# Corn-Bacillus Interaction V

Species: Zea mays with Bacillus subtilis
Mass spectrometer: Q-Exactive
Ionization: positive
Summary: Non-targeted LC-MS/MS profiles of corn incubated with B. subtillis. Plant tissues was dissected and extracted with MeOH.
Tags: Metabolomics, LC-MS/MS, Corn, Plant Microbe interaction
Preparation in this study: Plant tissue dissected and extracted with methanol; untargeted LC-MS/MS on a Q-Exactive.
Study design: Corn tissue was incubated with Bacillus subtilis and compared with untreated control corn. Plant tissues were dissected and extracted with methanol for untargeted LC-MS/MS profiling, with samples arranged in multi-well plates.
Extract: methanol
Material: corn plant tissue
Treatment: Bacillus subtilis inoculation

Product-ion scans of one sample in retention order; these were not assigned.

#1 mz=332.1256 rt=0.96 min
mz,intensity
85.0285,13
137.0598,14
223.0639,100
224.0643,25
225.0428,58
225.0623,11
226.0436,13
227.0250,8
299.0608,31
300.0626,10

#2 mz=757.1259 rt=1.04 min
mz,intensity
226.0021,35
240.0177,46
256.0127,56
265.9971,59
268.0132,30
280.0127,100
298.0229,67
299.0663,28
401.0291,30
457.0191,51

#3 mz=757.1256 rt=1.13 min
mz,intensity
226.0061,27
240.0180,36
244.0128,28
256.0130,51
265.9971,59
268.0124,23
280.0127,100
298.0229,61
401.0294,23
457.0192,34

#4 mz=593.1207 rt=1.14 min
mz,intensity
91.0574,82
167.0579,17
185.0423,53
231.0476,30
239.0956,24
285.0092,50
299.0610,27
355.0705,66
356.0711,22
382.0750,100

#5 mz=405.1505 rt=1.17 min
mz,intensity
104.9926,11
167.0555,48
197.0093,7
223.0637,100
224.0677,17
225.0433,68
226.0466,9
297.0859,8
299.0609,79
300.0619,32

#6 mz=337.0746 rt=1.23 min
mz,intensity
101.0608,12
119.0503,8
141.0926,3
147.0442,100
185.0436,3
299.0627,21
315.8887,8
337.0746,64

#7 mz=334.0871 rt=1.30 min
mz,intensity
223.0644,23
224.0680,31
225.0444,9
225.0649,31
226.0434,21
227.0407,19
300.0649,6
301.0638,16
302.0633,5
334.0894,100

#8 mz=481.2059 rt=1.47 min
mz,intensity
85.0291,5
140.0705,4
259.1215,4
277.1290,52
278.1339,6
302.1239,28
319.1512,100
320.1605,19
390.0537,18
481.2042,26

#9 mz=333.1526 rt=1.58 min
mz,intensity
223.0638,45
224.0646,28
225.0457,25
225.0648,15
226.0431,18
227.0441,10
299.0668,9
300.0672,11
301.0640,9
333.1516,100

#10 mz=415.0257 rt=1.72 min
mz,intensity
103.0142,9
119.0082,27
132.9874,100
144.9893,7
155.0103,9
163.0413,35
225.0136,18
234.9826,35
252.9965,8
283.0198,14

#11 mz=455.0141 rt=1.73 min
mz,intensity
163.0392,57
218.9998,13
237.0072,91
238.0146,9
255.0176,100
256.0251,14
273.0279,77
274.0338,7
321.0351,10
339.0453,10

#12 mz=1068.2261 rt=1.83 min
mz,intensity
210.0076,26
231.9919,29
240.0181,56
250.0023,49
385.0345,38
425.0292,81
443.0400,100
485.0503,31
545.0719,98
546.0752,29

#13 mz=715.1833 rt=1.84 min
mz,intensity
147.0442,65
148.0476,7
163.0392,5
164.0344,100
165.0379,10
182.0450,55
183.0484,6

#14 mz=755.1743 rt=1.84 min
mz,intensity
176.0321,31
185.0195,3
185.0423,100
186.0457,7
259.0425,9
338.0858,4
412.0854,26
413.0887,5

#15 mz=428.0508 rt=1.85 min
mz,intensity
222.0077,21
224.0235,18
240.0181,100
249.1234,14
258.0284,26
264.0183,14
280.0127,34
298.0231,42
322.0234,35
340.0343,26

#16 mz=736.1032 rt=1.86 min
mz,intensity
147.0442,29
240.0182,100
258.0285,31
280.0124,42
298.0231,51
322.0236,65
340.0343,41
366.0797,38
572.0572,43
575.1734,58

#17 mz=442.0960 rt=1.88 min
mz,intensity
161.0212,10
185.0423,100
186.0480,13
193.0473,9
201.0372,7
206.0427,38
207.0465,4
274.0661,5
412.0979,10
442.0956,4

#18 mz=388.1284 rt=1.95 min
mz,intensity
89.0599,26
105.0336,18
133.0860,20
147.0442,100
148.0475,13
163.0391,87
179.0705,18
223.0639,19
225.0432,21
299.0611,18

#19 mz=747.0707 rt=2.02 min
mz,intensity
147.0441,100
148.0474,13
177.0070,10
178.0499,68
196.0606,21
208.0612,10
221.0139,10
239.0232,24
257.0338,15
297.0272,12

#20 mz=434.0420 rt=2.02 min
mz,intensity
147.0441,21
184.9789,21
202.9862,25
208.0605,19
239.0227,100
240.0299,10
257.0330,75
265.9924,14
271.0641,12
305.0388,14

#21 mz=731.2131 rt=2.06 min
mz,intensity
124.0395,3
150.0551,11
166.0500,17
178.0500,100
179.0534,11
194.0449,21
196.0605,26
212.0554,6

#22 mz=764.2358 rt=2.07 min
mz,intensity
138.0549,3
166.0499,85
167.0534,8
194.0448,100
195.0482,11
212.0553,70
213.0587,8

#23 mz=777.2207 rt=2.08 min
mz,intensity
166.0500,89
167.0534,8
181.0370,13
194.0449,100
195.0484,11
196.0605,60
212.0554,36
224.0555,91
225.0592,12
242.0659,21

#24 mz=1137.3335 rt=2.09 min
mz,intensity
138.0550,3
166.0500,84
167.0535,6
194.0448,100
195.0483,9
212.0554,92
213.0587,8
374.1085,4

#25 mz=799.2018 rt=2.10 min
mz,intensity
185.0421,79
186.0457,6
191.0553,13
203.0526,17
209.9851,6
231.0477,48
266.9820,6
396.0904,14
426.1009,100
427.1042,21

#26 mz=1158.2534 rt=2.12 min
mz,intensity
240.0179,50
254.0334,51
270.0284,58
280.0127,71
282.0284,47
294.0282,100
312.0386,69
429.0608,55
485.0501,67
605.0928,64

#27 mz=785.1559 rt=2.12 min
mz,intensity
177.0547,83
185.0421,60
240.0179,57
254.0334,64
270.0282,53
272.0442,46
280.0125,63
294.0282,100
312.0385,64
485.0504,68

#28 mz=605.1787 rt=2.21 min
mz,intensity
254.0331,27
270.0279,17
272.0440,22
294.0279,14
312.0383,13
349.0781,7
380.0960,15
443.1315,100
444.1354,29
605.1842,24

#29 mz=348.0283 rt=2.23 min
mz,intensity
151.9793,16
181.9899,37
209.9849,100
212.0011,17
221.9852,18
237.9796,22
239.9960,40
255.9901,47
265.9743,35
307.0005,21

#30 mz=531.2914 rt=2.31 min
mz,intensity
277.1906,16
283.1534,10
369.2386,24
370.2408,5
385.0236,10
403.0345,23
415.0356,5
421.0527,5
445.0435,4
531.2910,100

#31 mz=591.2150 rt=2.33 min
mz,intensity
91.0574,7
232.0707,27
267.1202,100
268.1236,14
351.1049,18
355.0696,8
365.1213,14
429.1741,45
430.1772,12
591.2092,82

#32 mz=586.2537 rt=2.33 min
mz,intensity
121.0649,11
149.0599,34
153.0912,14
177.0548,27
181.0861,27
191.0704,16
191.1067,14
209.0811,100
210.0847,15
227.1280,49

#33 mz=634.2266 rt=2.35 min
mz,intensity
93.0336,10
121.0648,11
149.0599,38
153.0912,12
177.0548,32
181.0860,27
198.0530,9
209.0810,100
210.0847,16
216.0637,27

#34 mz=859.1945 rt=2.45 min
mz,intensity
84.9598,38
98.9754,28
128.9860,28
219.0178,100
237.0283,95
247.0125,81
265.0229,76
294.0280,31
304.0122,28
441.0581,64

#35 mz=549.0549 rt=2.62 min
mz,intensity
337.0707,9
359.0081,11
377.0183,100
378.0219,18
379.0882,8
395.0288,26
495.1288,11
503.0497,35
504.0531,10
513.1398,7

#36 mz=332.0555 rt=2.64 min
mz,intensity
84.9599,100
102.9703,17
121.0649,23
240.0182,8
250.0016,7
258.0285,7
268.0127,92
269.0158,13
286.0231,41
287.0266,5

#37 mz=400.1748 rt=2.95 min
mz,intensity
91.0551,4
93.0710,5
121.0649,100
122.0698,9
140.0722,6
248.0960,5
249.1525,4
260.1328,6
265.1462,5
400.1758,51

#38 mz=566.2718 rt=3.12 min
mz,intensity
89.0603,3
104.1076,4
121.0662,7
147.0441,35
184.0733,18
283.1226,6
283.1512,100
284.1318,21
284.1592,12
305.1388,6

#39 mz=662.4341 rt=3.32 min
mz,intensity
115.0756,9
117.0911,100
118.0958,7
121.0649,53
175.1332,40
233.1751,19
390.1805,5
396.1683,7
483.3533,12
534.2404,6

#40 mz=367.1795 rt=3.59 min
mz,intensity
101.0598,12
154.0861,8
166.0864,36
168.1021,100
181.1102,7
269.1066,11
275.2052,10
332.2285,7
337.1221,9
367.1849,35

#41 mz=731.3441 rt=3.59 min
mz,intensity
166.0512,3
184.0755,3
287.0609,3
365.1087,2
569.2930,14
570.3062,4
633.2817,3
731.3466,100

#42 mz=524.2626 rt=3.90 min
mz,intensity
137.0599,46
231.1753,12
249.1850,14
277.1796,100
278.1825,18
295.1896,32
351.2172,48
352.2193,12
431.1829,42
492.2364,15

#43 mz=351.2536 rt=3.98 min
mz,intensity
81.0701,38
93.0700,48
107.0855,37
121.1014,39
133.1012,43
135.1170,45
147.1168,43
161.1327,43
175.1507,28
259.2056,100

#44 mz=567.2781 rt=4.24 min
mz,intensity
90.9778,1
158.9658,1
184.0763,5
331.0500,1
331.0891,4
365.2348,1
405.2318,2
406.2362,1
539.2972,1
567.2783,100

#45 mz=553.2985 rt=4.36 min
mz,intensity
86.0966,6
125.0015,3
184.0735,55
185.0444,2
185.0775,6
201.0398,2
331.1057,2
483.2274,3
553.2984,100

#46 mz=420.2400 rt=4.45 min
mz,intensity
121.0649,100
122.0683,9
214.0866,7
236.1285,7
268.1544,19
353.1704,6
356.1860,68
357.1894,21
388.2123,56
389.2154,21

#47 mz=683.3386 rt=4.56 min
mz,intensity
91.0575,68
167.0555,31
225.0434,32
239.0953,38
285.0094,24
299.0614,28
355.0703,35
359.0289,100
360.0294,26
429.0888,42

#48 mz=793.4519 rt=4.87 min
mz,intensity
379.2463,14
437.1940,100
438.1974,31
439.2004,3

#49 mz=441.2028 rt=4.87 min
mz,intensity
134.9820,43
255.0800,6
286.2376,12
329.2089,70
330.2122,18
347.2201,75
348.2237,22
415.2039,10
424.3432,8
441.2019,100

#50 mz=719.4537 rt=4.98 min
mz,intensity
86.0974,6
184.0737,67
204.1131,8
243.1400,7
247.1312,13
301.1819,5
397.2357,19
398.2386,8
413.1863,7
719.4512,100

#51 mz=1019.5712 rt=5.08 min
mz,intensity
195.0031,27
311.2574,4
505.2542,10
537.3038,100
538.3071,33
539.3098,4

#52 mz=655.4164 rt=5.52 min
mz,intensity
329.2091,4
331.1878,37
332.1908,8
333.2034,7
347.2198,46
348.2231,11
595.2546,3
597.3546,3
613.2630,2
655.4182,100

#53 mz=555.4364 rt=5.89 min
mz,intensity
163.1120,5
181.1224,36
182.1258,5
208.1335,17
236.1283,100
237.1316,17
254.1387,36
255.1420,6
259.1902,5
366.2640,5

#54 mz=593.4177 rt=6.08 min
mz,intensity
81.0705,1
89.0604,1
95.0863,1
309.3252,8
310.3092,26
311.3204,5
315.1928,9
316.2014,2
327.3372,5
593.4173,100

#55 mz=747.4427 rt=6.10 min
mz,intensity
83.0864,9
97.1023,10
365.1414,10
377.0969,12
391.1202,10
419.1161,15
437.1191,100
438.1232,26
469.1462,47
470.1458,11

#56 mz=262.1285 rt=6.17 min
mz,intensity
81.0708,7
124.0769,10
138.0930,7
152.0708,74
166.0880,12
180.0683,39
194.0812,100
211.0822,30
212.0953,34
226.1096,12

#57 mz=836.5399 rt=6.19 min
mz,intensity
343.1278,17
403.1501,100
404.1551,25
416.1679,8
434.1790,10
462.1661,60
463.1720,16
494.1927,63
495.1958,21
681.4597,10

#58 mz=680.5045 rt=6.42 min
mz,intensity
145.0304,25
165.1295,8
177.0546,100
178.0605,12
439.2115,10
495.2661,17
551.3306,4
591.3731,9
607.4016,7
645.4753,5

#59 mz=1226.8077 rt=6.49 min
mz,intensity
203.1067,13
219.1746,7
259.1691,100
260.1724,16

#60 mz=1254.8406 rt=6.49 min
mz,intensity
203.1093,9
219.1751,31
259.1696,100
260.1526,5
260.1768,24
761.7999,6
893.2687,5
893.4436,6
943.8138,5
1109.5222,6

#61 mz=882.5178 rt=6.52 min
mz,intensity
334.1552,26
464.1571,36
496.1866,26
508.1487,73
509.1516,20
540.1749,43
541.1781,18
572.2017,100
573.2036,38
604.2285,21

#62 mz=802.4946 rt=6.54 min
mz,intensity
400.1673,10
402.1887,7
428.1632,12
446.1714,20
456.1549,28
457.1688,9
474.1663,52
475.1687,18
524.2028,100
525.2068,36

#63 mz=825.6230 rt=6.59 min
mz,intensity
242.1542,19
260.1639,16
270.1489,20
288.1592,28
306.1691,26
316.1543,17
334.1647,77
335.1676,18
352.1758,100
353.1789,23

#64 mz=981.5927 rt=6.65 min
mz,intensity
91.0575,26
167.0556,15
187.0368,19
239.0951,16
285.0096,15
299.0614,37
313.1801,75
355.0696,16
359.0298,16
553.3899,100

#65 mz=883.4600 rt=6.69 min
mz,intensity
198.9675,6
270.9857,24
289.0014,6
323.1961,22
329.0280,39
330.0355,6
605.2366,84
606.2404,29
607.2539,6
883.4616,100

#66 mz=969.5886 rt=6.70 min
mz,intensity
474.1674,32
490.1970,59
491.2007,20
524.2018,64
525.2085,27
538.2183,27
539.2263,100
540.2323,80
627.2463,86
628.2488,43

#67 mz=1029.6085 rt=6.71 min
mz,intensity
108.0820,7
162.0551,24
225.1055,7
253.1010,43
253.1373,31
254.1047,6
281.1281,100
282.1315,18
297.1279,6
299.1384,30

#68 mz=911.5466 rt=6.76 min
mz,intensity
257.0594,19
269.1284,62
289.0815,38
299.0701,19
317.0770,39
331.0922,39
335.0868,96
336.0961,18
377.0978,100
559.2308,17

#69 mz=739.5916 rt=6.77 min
mz,intensity
216.1390,10
234.1488,10
244.1336,11
262.1436,19
272.1288,6
280.1542,10
290.1379,16
308.1487,100
309.1523,18
461.1870,5

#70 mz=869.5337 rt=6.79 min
mz,intensity
81.0707,4
91.0397,4
259.0822,4
299.0761,4
521.3085,33
522.3126,10
764.5821,3
801.5492,100
802.5523,61
803.5550,9

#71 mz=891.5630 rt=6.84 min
mz,intensity
243.1165,9
295.1132,8
535.2347,13
553.2448,39
554.2477,13
581.2403,100
582.2426,41
612.2666,8
613.2664,64
614.2700,22

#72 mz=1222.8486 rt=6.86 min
mz,intensity
91.0575,100
167.0557,24
219.1742,29
285.0089,44
299.0613,61
355.0703,58
356.0713,37
359.0292,47
360.0284,27
563.2275,31

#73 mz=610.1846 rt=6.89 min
mz,intensity
91.0574,66
167.0558,29
239.0952,47
282.2783,56
285.0093,59
299.0614,46
310.3091,50
355.0703,100
356.0704,34
565.5663,27

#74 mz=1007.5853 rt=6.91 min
mz,intensity
405.1457,6
497.3169,6
521.3165,7
659.3656,11
660.3767,5
683.3633,21
684.3812,7
939.6020,100
940.6075,65
941.6075,13

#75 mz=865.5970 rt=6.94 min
mz,intensity
305.1538,23
390.1828,45
391.1888,8
409.1973,47
477.2699,24
638.4971,23
639.5006,8
847.5994,30
848.6059,24
865.5881,100

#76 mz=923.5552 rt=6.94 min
mz,intensity
91.0576,49
253.1343,65
285.0134,33
299.0606,40
355.0703,61
359.0281,37
390.1815,100
478.1983,88
627.2455,71
645.2593,70
